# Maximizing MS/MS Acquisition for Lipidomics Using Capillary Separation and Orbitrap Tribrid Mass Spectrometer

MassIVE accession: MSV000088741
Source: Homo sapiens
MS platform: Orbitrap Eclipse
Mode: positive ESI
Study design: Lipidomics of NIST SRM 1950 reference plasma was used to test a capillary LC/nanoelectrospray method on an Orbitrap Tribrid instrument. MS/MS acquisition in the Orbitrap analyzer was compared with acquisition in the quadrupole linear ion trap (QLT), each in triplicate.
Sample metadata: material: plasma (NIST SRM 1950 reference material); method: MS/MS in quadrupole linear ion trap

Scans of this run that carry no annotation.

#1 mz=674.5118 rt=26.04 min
69.0311; 2.19
81.0581; 3.40
184.1060; 4.51
266.3180; 3.45
279.2290; 2.82
285.2810; 7.90
311.2090; 63.72
314.3491; 100.00
339.2000; 3.41
364.2701; 14.62
533.5640; 2.54

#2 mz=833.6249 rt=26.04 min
86.0260; 12.19
147.0000; 14.89
184.1000; 100.00
185.0880; 9.55
628.5861; 7.34
649.5471; 8.67
650.6240; 58.98
774.5380; 19.86

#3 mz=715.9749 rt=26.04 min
146.9990; 7.62
184.1190; 100.00
357.8941; 8.72
384.9440; 18.62
385.7821; 37.13
399.8011; 10.14
400.8321; 13.67
423.1310; 6.73
426.7510; 13.96
427.1250; 9.46
427.8640; 46.51
441.7650; 6.76
468.7821; 13.12
469.9350; 29.47
484.8491; 12.89
495.9670; 8.44
510.7541; 9.52
511.9460; 67.92
512.3370; 10.80
515.8590; 17.96
522.7350; 12.54
523.8410; 6.39
543.9641; 5.99
564.9891; 5.85
579.8940; 16.77
580.2350; 10.82
592.8431; 9.78
606.9610; 18.53

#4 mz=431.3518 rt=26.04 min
57.0481; 8.55
71.0240; 12.68
72.9540; 6.93
81.0790; 8.72
85.0830; 7.71
91.1061; 5.76
95.1150; 10.83
109.0310; 8.83
148.9150; 9.33
151.0150; 13.35
165.0681; 39.01
166.0450; 11.47
167.0491; 48.95
191.0970; 5.06
192.9590; 9.67
207.0180; 12.70
217.2110; 5.89
221.2731; 4.61
230.9990; 10.20
235.2901; 4.71
312.3541; 7.19
342.9810; 5.28
344.8350; 6.24
345.1790; 6.21
359.2411; 4.73
360.9930; 31.86
375.1760; 9.61
431.3560; 100.00

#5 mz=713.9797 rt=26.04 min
183.8770; 12.14
354.8150; 33.59
382.7530; 100.00
398.8020; 19.63
423.7531; 11.35
425.0490; 45.34
439.5230; 19.43
439.9420; 27.61
440.8080; 8.24
466.8080; 53.08
478.0181; 10.51
493.8500; 14.38
508.9290; 80.86
512.7740; 40.48
519.7731; 10.25
533.9380; 8.50
540.5370; 7.84
540.8790; 26.10
541.1790; 10.22
562.0551; 19.46
562.8760; 10.47
572.3790; 22.29
572.7510; 66.65
576.9260; 46.04
577.3180; 13.98
589.9960; 11.75
603.9940; 36.38
702.5010; 15.04

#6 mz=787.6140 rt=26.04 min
86.0920; 6.33
95.0730; 2.86
147.0040; 5.87
184.0871; 100.00
185.1280; 21.97
186.0520; 20.37
187.0920; 3.84
310.3360; 2.33
605.5980; 6.30
647.5070; 3.10
729.5870; 13.60

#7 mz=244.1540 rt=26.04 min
54.9971; 100.00
57.9770; 3.22
69.1030; 3.85
72.9560; 28.59
84.9721; 6.98
94.9460; 3.76
97.0871; 5.19
108.9641; 4.12
111.9550; 12.20
114.0440; 4.26
129.9881; 6.83
132.0000; 5.89
135.0741; 5.21
139.0540; 3.05
151.0740; 3.09
157.9201; 5.88
158.9620; 3.18
159.9790; 45.14
162.0130; 3.96
163.0851; 5.44
169.0901; 3.03
172.9180; 6.80
180.1830; 8.10
188.0130; 12.11
198.1440; 8.25
213.9000; 3.88
215.9041; 12.49
226.1380; 9.97

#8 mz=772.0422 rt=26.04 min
86.0540; 5.61
184.1111; 100.00
185.0291; 12.29
312.3281; 12.78

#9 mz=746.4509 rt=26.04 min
86.1141; 4.59
184.0430; 100.00
185.0440; 40.14
186.0661; 27.05
187.0531; 3.49
286.2451; 2.27
287.2550; 4.20
606.5970; 2.14
704.5370; 3.27

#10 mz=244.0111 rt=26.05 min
54.9990; 82.03
55.9220; 23.51
57.0160; 33.33
69.0051; 28.47
80.9410; 28.30
83.1110; 49.66
87.0500; 16.58
92.9760; 25.05
97.0740; 21.44
99.0320; 100.00
115.0310; 20.17
119.0270; 26.42
121.0430; 16.86
129.0380; 21.51
130.9850; 17.70
144.9580; 49.37
147.1711; 30.71
158.9260; 26.90
159.8720; 29.88
161.1380; 73.54
162.9111; 90.14
170.9140; 31.64
189.1751; 31.13
199.1490; 25.10
201.2120; 17.70
217.1001; 45.36
218.8761; 20.43
227.0331; 45.65

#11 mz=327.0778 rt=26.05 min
56.9850; 4.81
67.0620; 3.64
72.8980; 6.92
82.9930; 3.46
89.8690; 2.29
91.0600; 9.14
94.9890; 2.40
98.9510; 17.75
111.0311; 3.97
152.8640; 3.34
221.0530; 57.32
225.0231; 27.12
234.1030; 6.74
238.9870; 100.00
241.1941; 2.02
244.8780; 2.57
252.0170; 4.18
311.3600; 2.66

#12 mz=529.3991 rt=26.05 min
86.0980; 5.09
102.1300; 3.43
104.0940; 70.90
184.0500; 100.00
258.0600; 2.78
346.2891; 2.45
473.3200; 2.90
511.3720; 18.55

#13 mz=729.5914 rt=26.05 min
86.0141; 3.74
184.0871; 100.00
185.0970; 8.42
228.9790; 2.44
303.1570; 3.67
304.1100; 2.56
427.3130; 24.38
428.2550; 38.21
589.5230; 7.43

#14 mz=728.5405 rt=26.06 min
85.0830; 6.25
86.1221; 8.29
91.1190; 5.44
100.0810; 5.44
107.1121; 6.35
108.1300; 5.00
109.0770; 5.13
119.0630; 7.75
129.0620; 5.98
135.0890; 5.70
146.9941; 10.57
184.0750; 100.00
185.0590; 12.52
203.2241; 6.33
204.2110; 4.92
280.2710; 5.56
362.3600; 20.70
363.2710; 29.00
363.8700; 8.26
364.3110; 19.35
365.2840; 30.93
366.3231; 21.01
367.3811; 10.41
523.4610; 6.38
545.5161; 21.28
548.7070; 4.83
587.4110; 7.89
669.5030; 29.08

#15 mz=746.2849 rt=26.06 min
86.1190; 4.36
184.0630; 100.00
184.9730; 39.67
185.9931; 26.25
187.1020; 3.44
286.2920; 3.34
287.2680; 5.44
704.4821; 3.40

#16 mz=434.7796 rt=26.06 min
75.0241; 10.34
76.9800; 2.61
98.9400; 100.00
102.1020; 33.30
116.9521; 6.04
123.1460; 22.08
127.9171; 6.24
170.1670; 2.86
175.0460; 4.22
184.1461; 7.02
202.0840; 42.41
203.2231; 5.95
208.9650; 12.95
210.9000; 43.55
212.9620; 7.69
244.9481; 4.94
284.3260; 6.21
293.2450; 2.61
321.1750; 3.34
322.9430; 5.26
334.3500; 2.82
334.7981; 57.57
335.3440; 6.39
356.7400; 3.48
364.9581; 5.14
385.0480; 6.35
402.2590; 4.23
417.0840; 3.48

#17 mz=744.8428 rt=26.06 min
183.9470; 100.00
482.4270; 9.38
561.5840; 2.49

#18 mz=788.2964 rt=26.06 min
81.0300; 3.94
86.0461; 9.34
95.1230; 5.18
97.1150; 3.77
108.9671; 2.02
125.0610; 2.25
146.9150; 3.47
183.9971; 100.00
185.0591; 27.25
186.0760; 21.18
187.0610; 2.61
267.2321; 6.14
310.1880; 4.81
605.5580; 11.67
647.3931; 2.14
714.5840; 2.23
729.5530; 15.49

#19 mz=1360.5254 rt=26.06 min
462.6960; 30.52
504.7210; 25.10
506.8900; 13.61
521.7031; 15.50
532.5870; 17.90
546.8250; 40.94
548.6510; 13.72
564.9481; 15.28
574.7941; 25.32
575.7531; 15.72
588.9460; 27.17
589.8890; 30.83
591.6840; 24.04
615.8461; 30.49
616.7780; 68.07
617.1020; 34.94
622.0150; 12.60
624.8151; 14.75
630.9211; 16.26
648.0891; 29.37
648.9180; 65.82
650.8430; 20.61
666.9240; 41.11
674.9431; 20.98
675.9460; 100.00
690.1050; 14.79
758.0200; 22.53
799.9460; 20.17

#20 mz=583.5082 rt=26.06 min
67.0090; 33.54
68.9890; 57.03
71.0141; 28.32
79.0530; 22.79
81.1060; 48.17
83.0710; 21.70
85.0680; 18.63
91.0140; 14.36
92.9990; 31.54
96.1351; 20.86
97.0321; 52.29
98.1070; 20.31
105.1150; 14.77
107.0971; 21.66
108.1360; 12.00
109.1410; 32.84
119.1020; 20.19
121.1040; 34.59
121.9960; 12.42
123.0971; 15.45
133.1400; 15.53
135.0870; 23.47
136.1430; 14.43
279.3410; 41.67
280.3050; 86.18
281.2990; 55.03
473.3760; 100.00
529.4110; 58.98

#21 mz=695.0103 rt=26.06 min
201.9330; 15.89
221.1500; 12.51
268.8750; 12.11
356.8000; 13.27
357.9450; 15.94
385.6741; 26.05
399.9880; 26.98
400.8960; 16.03
401.9140; 13.10
414.8430; 12.15
427.7391; 30.35
428.8451; 20.94
440.8520; 13.85
441.6871; 11.74
469.9190; 56.15
483.0880; 12.73
484.4410; 16.19
510.8611; 19.09
511.3200; 44.73
511.7410; 38.89
512.0861; 64.11
512.7551; 26.29
526.9141; 48.73
553.9561; 100.00
567.1851; 32.89
586.0420; 45.41
623.3460; 36.21
664.2100; 12.92

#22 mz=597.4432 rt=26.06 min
67.0020; 7.10
69.0190; 4.93
79.0411; 7.16
81.0530; 8.72
83.0971; 7.81
91.0040; 5.78
95.0910; 6.32
108.9600; 3.62
111.0960; 7.56
119.0711; 4.41
121.0110; 7.83
131.0661; 4.99
137.0880; 6.88
145.0790; 4.38
148.8190; 3.27
175.0891; 5.51
197.2431; 3.39
203.2411; 6.38
311.3011; 26.95
313.2080; 5.26
337.2201; 6.60
401.3060; 3.52
429.1510; 13.09
485.3630; 56.32
485.7800; 11.07
523.6200; 3.33
541.3771; 100.00
561.3181; 4.16

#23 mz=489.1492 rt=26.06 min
70.9791; 15.89
74.0660; 12.00
102.0610; 10.08
105.0061; 71.62
118.9940; 28.50
122.9141; 70.55
135.1010; 11.27
149.0281; 10.01
212.2580; 10.30
243.2041; 19.11
245.2190; 16.08
325.1260; 14.93
327.0081; 12.45
328.2650; 24.34
341.0050; 13.09
364.1020; 10.51
377.2331; 100.00
400.9150; 22.42
405.0030; 11.43
407.1760; 11.82
411.1770; 82.19
415.0750; 10.27
418.7791; 28.42
419.1060; 40.36
422.1280; 16.21
429.2880; 11.51
433.1310; 49.40
471.3250; 28.18

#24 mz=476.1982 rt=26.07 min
90.9771; 16.59
122.9910; 14.51
142.0550; 100.00
148.8640; 22.79
167.1161; 30.93
168.0580; 21.01
168.9901; 14.53
201.9700; 20.74
222.0720; 19.07
223.8881; 14.11
225.9080; 19.67
226.9061; 23.41
239.2120; 15.92
240.0600; 29.42
241.0000; 20.14
242.0811; 29.39
296.0521; 16.93
297.0221; 21.06
297.3510; 14.47
298.0650; 26.22
299.0520; 14.59
300.1000; 24.87
300.9790; 24.77
301.9970; 25.54
367.1150; 37.08
372.1241; 60.16
420.2140; 18.16
423.3290; 77.93

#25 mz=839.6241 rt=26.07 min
86.1040; 6.57
87.0930; 2.04
184.0880; 100.00
185.0650; 33.42
186.1170; 25.00
187.0910; 3.52

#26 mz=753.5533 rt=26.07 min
183.8600; 100.00
482.3181; 3.68
570.5731; 2.48

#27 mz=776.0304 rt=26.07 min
146.9930; 26.93
184.0570; 17.87
185.0520; 9.91
355.1121; 9.70
384.8090; 40.06
385.2910; 9.44
387.2450; 24.61
399.6651; 12.70
400.6810; 10.50
426.7380; 43.85
441.7800; 22.40
468.9391; 44.41
483.8820; 40.38
496.0730; 11.59
510.9020; 100.00
514.7750; 30.76
515.6080; 16.86
542.5580; 10.77
542.9421; 35.69
552.9811; 19.13
564.8380; 12.09
570.5050; 11.55
579.0090; 44.58
591.9641; 21.51
592.5720; 47.97
606.0060; 45.00
716.0341; 44.43
716.5980; 16.09

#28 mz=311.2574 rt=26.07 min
55.0100; 13.26
56.9520; 29.10
66.9690; 11.90
69.0201; 34.57
71.0840; 13.73
72.9820; 26.64
79.0241; 5.69
81.0030; 22.99
85.0100; 5.34
91.0061; 22.30
93.0031; 9.59
95.0910; 18.55
97.1190; 21.20
107.1090; 8.47
109.0800; 9.71
111.1101; 11.67
121.0571; 12.57
123.1240; 8.10
125.0280; 4.17
135.0451; 16.50
149.1490; 7.32
163.0771; 3.91
221.1510; 86.33
225.0760; 41.11
227.1171; 7.88
238.1990; 4.96
239.0070; 100.00
293.3371; 4.62

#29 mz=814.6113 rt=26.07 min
86.0760; 11.58
124.9710; 2.64
146.9621; 10.81
184.1131; 100.00
185.1340; 24.89
186.0331; 27.91
187.1020; 5.29
631.5510; 15.08
673.6291; 3.09
755.5540; 25.44

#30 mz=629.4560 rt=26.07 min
67.0121; 4.03
69.0550; 2.95
80.9701; 4.38
93.0390; 3.41
94.0320; 3.00
95.0481; 4.48
109.0961; 3.78
121.0860; 3.27
262.2220; 8.33
341.2831; 9.28
342.2430; 18.55
343.3181; 9.77
444.1880; 3.06
472.3011; 4.44
473.2941; 7.09
500.3340; 3.93
501.4000; 10.63
519.3790; 4.62
527.3830; 2.88
528.2200; 8.59
528.5560; 4.85
529.3821; 26.56
556.2600; 3.31
557.3550; 16.16
575.4891; 9.83
585.4420; 10.58
611.5400; 2.84
613.4540; 100.00

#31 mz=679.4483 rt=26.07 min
184.0710; 4.66
399.2230; 2.11
455.2161; 15.89
511.2820; 100.00
511.9950; 2.79
567.3961; 74.27
623.4730; 35.11
661.5950; 4.62

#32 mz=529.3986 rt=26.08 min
56.9670; 2.39
59.9180; 2.61
71.0270; 2.07
86.0750; 4.94
104.1111; 78.66
105.0520; 15.70
123.1390; 2.34
184.0701; 100.00
185.0621; 29.42
229.1370; 4.03
257.0920; 4.58
258.0750; 2.10
264.2620; 4.59
285.2791; 13.37
313.1610; 7.05
341.4071; 2.71
347.2721; 4.81
369.4070; 10.55
418.3210; 4.71
456.4940; 2.59
471.3231; 2.10
474.2940; 10.85
495.3900; 10.85
512.3890; 30.93
512.8250; 2.90
513.2780; 2.83

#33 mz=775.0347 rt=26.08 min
147.0240; 19.36
183.9750; 100.00
185.0210; 38.50
186.1481; 36.84
284.8850; 5.60
315.1761; 7.31
383.7381; 11.07
386.0961; 7.74
424.8401; 5.23
425.9080; 10.14
440.7631; 7.95
467.8281; 11.36
482.8170; 7.23
483.2110; 5.73
509.9760; 25.42
513.8751; 12.30
525.7930; 7.14
540.5730; 5.60
541.8030; 9.41
542.1960; 6.70
570.5950; 17.31
577.8200; 15.70
590.8190; 6.96
592.5550; 35.35
604.9830; 23.08
647.1050; 6.09
714.9780; 20.83
716.5541; 23.41

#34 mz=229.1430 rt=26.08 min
55.0401; 11.92
56.9421; 5.42
67.0111; 2.93
69.0291; 21.60
73.0960; 2.60
81.0170; 3.37
83.0130; 5.93
85.0220; 2.47
95.0260; 6.53
100.1360; 100.00
104.9830; 4.18
108.0981; 8.19
111.1051; 2.48
114.0940; 10.24
115.0810; 11.41
142.0930; 5.15
145.0431; 3.06
150.9630; 7.44
159.0720; 3.33
168.9870; 2.13
173.1830; 2.04
186.9960; 2.52

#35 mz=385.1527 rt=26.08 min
56.9400; 14.31
72.9370; 31.40
90.9911; 27.49
93.0640; 19.87
95.0060; 14.84
149.0350; 32.42
151.0530; 11.77
166.9140; 34.25
168.9870; 15.16
221.0660; 23.01
222.1140; 13.32
223.0791; 54.30
225.0830; 67.14
226.1050; 30.18
227.0800; 100.00
228.0861; 11.13
229.0180; 27.25
239.0760; 32.52
241.1481; 46.24
275.1220; 13.01
297.0710; 22.74
299.0780; 23.71
301.0280; 39.72
330.9500; 16.28
331.2860; 23.71
358.7160; 14.71
359.0530; 13.66
369.2280; 14.11

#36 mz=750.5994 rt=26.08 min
67.0090; 4.90
79.0140; 4.15
86.0920; 5.80
97.0130; 2.80
105.1221; 4.36
109.1210; 2.41
121.0770; 2.29
130.9250; 2.17
146.9260; 5.03
184.1680; 100.00
185.1030; 29.54
185.9991; 30.18
187.0291; 12.29
188.1350; 2.30
266.2121; 3.66
279.2480; 2.24
286.3200; 2.36
364.2631; 9.63
365.2701; 13.46
385.3810; 17.41
386.2880; 26.54
387.3450; 2.66
427.2070; 2.17
608.4510; 5.28
625.5861; 6.46
693.4750; 3.05
706.5701; 4.02
732.3300; 4.00

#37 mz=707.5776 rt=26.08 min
71.0151; 8.17
85.0860; 5.85
146.9250; 18.85
183.9991; 100.00
185.0450; 24.44
186.0640; 6.43
266.2451; 4.43
267.2621; 2.91
561.5250; 19.98
583.5620; 19.35

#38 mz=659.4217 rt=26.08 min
74.0050; 5.90
128.9990; 3.81
140.9360; 3.73
184.1650; 8.30
234.9990; 4.22
283.2760; 3.15
313.0790; 5.71
314.2640; 56.84
338.2371; 3.07
339.8831; 3.21
367.6620; 3.11
399.3551; 3.24
407.4940; 3.03
411.0450; 3.87
453.3660; 6.40
454.4680; 3.38
471.1360; 5.86
496.2470; 3.47
509.8830; 4.02
512.9270; 4.35
547.2770; 4.44
548.1360; 12.29
548.4781; 5.45
603.3500; 5.52
604.0380; 4.01
604.4130; 100.00
604.9790; 8.17
625.6030; 3.24

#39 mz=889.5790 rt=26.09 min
78.8761; 23.39
86.0891; 100.00
96.0580; 23.93
146.9590; 61.13
184.0431; 39.18
205.2581; 33.84
306.0140; 20.83
321.9671; 30.54
341.2460; 75.05
342.1840; 29.79
342.9830; 40.48
343.2880; 50.98
367.1140; 35.18
435.3951; 50.20
437.3560; 30.54
504.8460; 24.30
623.2640; 26.78
623.6581; 60.99
630.4970; 27.93
631.3331; 72.27
631.6931; 34.08
747.5381; 25.37
755.6780; 24.41
796.3470; 31.37
805.6360; 25.51
806.3931; 42.80
806.7110; 84.23
859.9191; 31.45

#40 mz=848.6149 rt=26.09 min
86.0971; 16.44
146.9960; 26.00
184.0840; 59.23
185.1040; 8.98
185.9550; 2.76
198.1290; 3.69
333.2921; 6.22
389.1590; 4.81
535.3260; 2.98
645.5540; 11.49
667.6301; 100.00
668.2211; 6.27
791.5590; 35.82

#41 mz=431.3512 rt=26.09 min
57.0510; 2.30
68.9790; 3.92
84.9900; 3.50
107.0000; 3.30
111.0670; 5.29
119.1590; 100.00
129.0350; 4.55
135.0210; 32.52
146.9660; 3.25
166.2130; 2.65
167.1401; 4.35
168.0550; 4.21
193.2310; 2.57
281.1010; 3.18
355.3770; 2.53
362.0620; 3.36

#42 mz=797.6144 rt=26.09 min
86.0731; 6.91
124.9641; 2.24
184.0070; 100.00
185.0300; 26.42
186.0701; 13.73
673.6300; 2.88

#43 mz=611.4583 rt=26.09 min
66.9961; 7.63
69.0840; 14.22
71.0130; 6.36
79.0130; 4.80
81.0630; 15.34
83.0480; 13.81
91.0180; 7.75
93.0151; 7.81
95.0770; 15.20
97.0930; 17.04
109.1270; 4.80
111.1271; 4.70
121.1560; 4.85
122.0401; 4.73
279.2250; 6.28
280.2370; 6.65
285.1920; 5.05
299.0500; 6.39
300.0240; 5.62
355.0610; 18.66
356.1151; 27.06
443.3240; 11.32
471.4100; 20.42
499.3740; 100.00
526.3950; 6.45
527.4440; 69.67
555.4210; 98.56
583.4650; 7.75

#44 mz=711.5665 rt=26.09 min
71.0510; 2.01
81.0750; 4.86
94.9800; 2.95
184.0421; 12.67
264.1210; 2.27
273.1520; 2.84
274.2560; 2.62
285.0340; 2.00
382.6560; 4.69
424.8270; 5.11
466.8840; 3.75
481.8070; 2.65
508.9450; 4.23
570.5300; 10.19
571.5880; 11.18
572.1370; 3.09
572.5891; 100.00
589.4590; 2.81
615.4010; 4.18

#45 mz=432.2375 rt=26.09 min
68.9050; 4.85
73.0451; 2.40
91.1170; 2.94
99.0320; 2.35
111.0181; 2.08
119.0960; 100.00
129.0741; 4.54
135.1040; 45.43
146.9941; 4.46
158.9490; 2.41
165.0471; 2.74
166.1730; 4.59
167.0940; 8.09
281.2670; 5.13
355.3241; 2.39
361.7900; 3.28
362.0930; 2.58
376.3200; 2.01
414.9581; 2.24

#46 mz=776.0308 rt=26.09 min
142.0930; 35.08
147.0250; 36.33
184.0361; 77.20
378.8800; 23.54
384.9460; 28.32
386.3780; 31.57
386.8751; 67.29
402.6901; 51.32
427.0370; 22.62
428.7240; 62.21
443.7151; 29.05
444.0500; 29.49
469.7541; 37.92
470.7851; 62.16
486.0381; 22.57
497.8931; 34.25
511.8860; 47.97
512.9470; 89.60
516.7610; 56.69
538.7281; 32.74
543.9940; 25.05
544.9401; 88.92
554.9350; 46.63
565.9051; 31.76
594.0090; 34.67
594.6190; 60.55
607.9380; 82.57
718.1021; 100.00

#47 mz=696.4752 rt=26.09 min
73.0901; 2.84
94.9750; 2.86
184.1071; 7.46
250.2431; 7.24
264.1400; 16.03
265.2831; 4.17
455.0850; 5.75
475.0751; 2.23
511.3200; 80.37
516.5340; 2.66
567.3140; 100.00
567.9521; 3.41
572.5541; 4.72
576.1710; 2.30
623.5090; 77.73
625.5811; 2.75
679.5441; 3.07

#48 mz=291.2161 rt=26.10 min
56.9201; 100.00
58.9810; 36.57
81.0161; 27.42
85.0780; 31.98
95.0070; 55.62
97.1020; 16.92
104.9930; 27.10
107.1450; 18.03
109.1100; 45.17
121.0250; 83.20
123.0250; 37.92
137.1061; 19.43
144.9390; 13.49
147.0521; 10.52
151.0850; 22.58
161.0011; 10.46
173.0061; 13.72
176.9861; 20.87
178.9780; 19.87
192.8401; 10.90
197.1080; 14.99
203.1361; 14.77
213.2410; 11.08
218.9941; 10.49
231.1800; 13.90
233.0950; 13.48
249.0320; 14.82
273.2951; 48.95

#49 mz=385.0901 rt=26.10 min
72.9631; 16.91
91.0140; 12.35
99.0450; 14.15
102.1121; 5.07
148.9910; 21.40
159.9270; 3.63
167.0060; 16.87
184.1500; 2.05
216.0180; 2.76
221.0730; 39.87
225.0611; 100.00
227.0251; 18.98
238.9730; 51.17
244.1431; 2.46
281.0070; 4.21
282.9530; 2.20
295.0570; 12.57
299.0001; 26.32
313.0910; 4.35
335.0651; 2.65
356.7661; 33.67

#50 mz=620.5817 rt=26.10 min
81.0430; 5.00
89.0590; 39.01
121.1541; 5.31
133.1350; 58.06
177.1200; 17.47
184.0401; 8.10
195.0430; 7.03
239.2000; 100.00
325.1580; 7.17
334.9100; 4.87
335.2830; 6.71
337.3020; 6.74
384.4550; 4.82
412.9290; 13.39
427.7570; 14.50
428.2260; 4.73
454.7370; 15.88
469.9480; 12.34
484.0390; 5.65
496.9020; 26.17
511.0080; 5.26
511.4790; 9.16
511.8900; 12.05
525.9380; 9.81
538.9160; 22.89
567.3990; 5.83
585.4500; 23.07
620.5751; 34.40

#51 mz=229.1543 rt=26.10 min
54.9500; 24.91
56.9190; 30.42
68.9710; 44.70
70.0021; 20.34
71.0980; 12.26
86.0870; 19.41
88.0941; 17.57
99.0480; 14.76
100.1170; 100.00
101.1050; 76.42
108.0820; 16.86
109.0100; 14.79
110.8611; 11.91
114.0161; 17.92
115.0831; 14.31
120.9691; 14.83
140.9341; 16.87
145.0440; 18.66
147.9961; 54.98
151.1510; 25.68
151.8761; 11.81
156.0980; 28.49
169.8550; 11.94
174.0041; 35.30
184.0530; 39.70
202.1080; 20.56
212.0071; 30.25
219.9400; 14.86
